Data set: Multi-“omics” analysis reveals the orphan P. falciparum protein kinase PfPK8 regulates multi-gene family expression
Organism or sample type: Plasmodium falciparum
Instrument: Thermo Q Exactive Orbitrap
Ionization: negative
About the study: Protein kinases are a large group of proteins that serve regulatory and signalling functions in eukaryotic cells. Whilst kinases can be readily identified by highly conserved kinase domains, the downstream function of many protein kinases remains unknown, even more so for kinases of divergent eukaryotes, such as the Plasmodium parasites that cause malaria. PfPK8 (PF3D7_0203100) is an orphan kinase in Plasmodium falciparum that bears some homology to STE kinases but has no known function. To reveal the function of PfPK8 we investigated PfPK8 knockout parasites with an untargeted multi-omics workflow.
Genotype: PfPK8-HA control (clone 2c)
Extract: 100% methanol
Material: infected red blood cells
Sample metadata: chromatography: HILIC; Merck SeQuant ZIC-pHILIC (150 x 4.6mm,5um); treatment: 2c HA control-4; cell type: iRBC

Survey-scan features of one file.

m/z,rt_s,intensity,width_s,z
304.871,1602,5.8e4,7,-
548.743,1602,5.6e4,6,-
342.825,1603,1.9e5,8,-
200.942,1603,1.7e5,17,-
156.952,1603,1.2e5,14,-
464.763,1603,9.2e4,6,-
564.717,1603,5.6e4,6,-
398.792,1604,8.8e4,8,-
442.780,1604,5.6e4,7,-
480.737,1605,1.1e5,7,-
580.691,1605,6.1e4,7,-
278.852,1605,5.7e4,22,-
276.854,1606,2.5e5,25,-
320.844,1606,1.3e5,25,-
496.711,1607,1.4e5,16,-
420.801,1607,1.0e5,20,-
414.766,1607,9.8e4,18,-
558.712,1607,8.0e4,9,-
458.756,1607,7.9e4,12,-
360.798,1607,7.8e4,18,-
520.758,1607,6.4e4,11,-
567.697,1607,4.7e4,8,-
734.578,1607,4.6e4,6,-
358.799,1608,2.2e5,24,-
596.667,1608,1.0e5,10,-
634.624,1608,5.5e4,11,-
516.719,1608,4.7e4,7,-
112.977,1609,1.7e5,9,-
658.668,1609,6.2e4,13,1
696.624,1609,5.5e4,11,-
620.715,1609,5.0e4,11,-
138.942,1610,3.6e5,33,-
116.966,1610,1.4e5,7,-
222.885,1610,1.1e5,27,-
114.056,1610,1.0e5,118,-
91.022,1610,8.6e4,43,-
182.931,1612,1.9e5,31,-
556.708,1613,6.9e4,18,-
116.950,1614,3.2e5,11,-
182.910,1614,2.2e5,15,-
